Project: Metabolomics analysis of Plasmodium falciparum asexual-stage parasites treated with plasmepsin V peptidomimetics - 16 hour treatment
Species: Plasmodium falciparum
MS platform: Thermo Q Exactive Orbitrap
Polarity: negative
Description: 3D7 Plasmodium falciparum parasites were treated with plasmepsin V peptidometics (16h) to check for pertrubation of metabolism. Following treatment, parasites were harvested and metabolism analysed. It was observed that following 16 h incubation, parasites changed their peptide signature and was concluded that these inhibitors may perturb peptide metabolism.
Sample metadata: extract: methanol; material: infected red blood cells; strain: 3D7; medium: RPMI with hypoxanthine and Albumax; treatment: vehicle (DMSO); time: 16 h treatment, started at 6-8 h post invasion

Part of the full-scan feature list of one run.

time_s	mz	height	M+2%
9	648.119	8.2e4	-
9	732.763	5.7e4	-
11	683.773	5.6e4	-
11	682.127	5.2e4	-
12	739.762	7.6e4	-
12	752.771	6.2e4	-
13	1085.310	8.2e4	-
13	1107.302	6.4e4	-
13	710.123	4.7e4	-
13	184.951	4.5e4	-
15	1049.989	6.2e4	-
15	517.275	4.8e4	-
16	504.860	7.0e4	-
17	130.087	5.7e4	-
18	855.729	9.8e4	-
18	758.768	8.8e4	-
18	836.749	6.5e4	-
18	820.781	6.3e4	-
19	951.194	7.2e4	-
20	822.755	8.1e4	-
21	633.796	6.2e4	-
21	909.711	5.7e4	-
22	853.757	7.0e4	-
22	100.973	6.4e4	-
22	803.074	5.7e4	-
22	730.786	5.4e4	-
23	91.639	8.4e4	-
23	122.952	6.8e4	-
23	560.818	6.7e4	-
23	294.938	5.9e4	-
23	100.978	5.6e4	-
24	126.905	8.2e4	-
25	1001.334	9.0e4	-
25	845.230	7.0e4	-
26	727.781	9.5e4	-
26	655.290	7.5e4	-
26	188.916	4.8e4	-
27	754.420	8.4e4	-
27	732.430	7.5e4	-
27	235.170	5.4e4	-
28	630.834	7.3e4	-
28	842.766	6.0e4	-
28	228.895	5.7e4	-
28	872.075	5.4e4	-
28	441.891	5.0e4	-
29	666.283	1.2e5	-
29	702.793	9.0e4	-
29	878.213	8.2e4	-
29	738.114	7.2e4	-
29	811.765	7.1e4	-
29	724.778	6.7e4	-
29	400.815	4.5e4	-
29	100.979	8.5e4	-
29	122.958	7.6e4	-
29	919.701	6.8e4	-
29	959.719	5.7e4	-
30	719.765	1.1e5	-
30	928.719	1.0e5	-
30	864.731	9.1e4	-
30	188.963	8.1e4	-
30	661.452	7.6e4	-
30	250.036	6.1e4	-
32	666.782	6.7e4	-
32	682.126	6.1e4	-
32	261.918	5.2e4	-
33	91.639	8.6e4	-
33	474.315	7.8e4	-
33	1107.298	5.6e4	-
33	716.132	5.4e4	-
33	185.112	5.0e4	-
34	864.739	1.1e5	-
34	599.835	5.8e4	-
34	825.062	5.6e4	-
34	838.395	4.8e4	-
35	736.800	1.2e5	-
35	758.777	1.0e5	-
35	1056.653	7.7e4	-
35	898.711	4.7e4	-
36	845.732	7.6e4	-
37	228.908	1.1e5	-
37	939.707	7.9e4	-
37	294.869	7.6e4	-
37	719.096	6.8e4	-
38	813.737	1.3e5	-
38	614.802	9.4e4	-
38	745.437	7.3e4	-
39	188.969	8.7e4	-
39	792.746	7.5e4	-
39	168.962	7.1e4	-
39	228.970	6.7e4	-
39	239.140	6.6e4	-
39	227.166	6.2e4	-
39	100.997	4.6e4	-
40	979.346	1.0e5	-
40	772.748	7.2e4	-
40	730.787	7.0e4	-
40	103.413	5.4e4	-
41	716.790	1.3e5	-
41	648.120	1.0e5	-
41	420.877	8.4e4	-
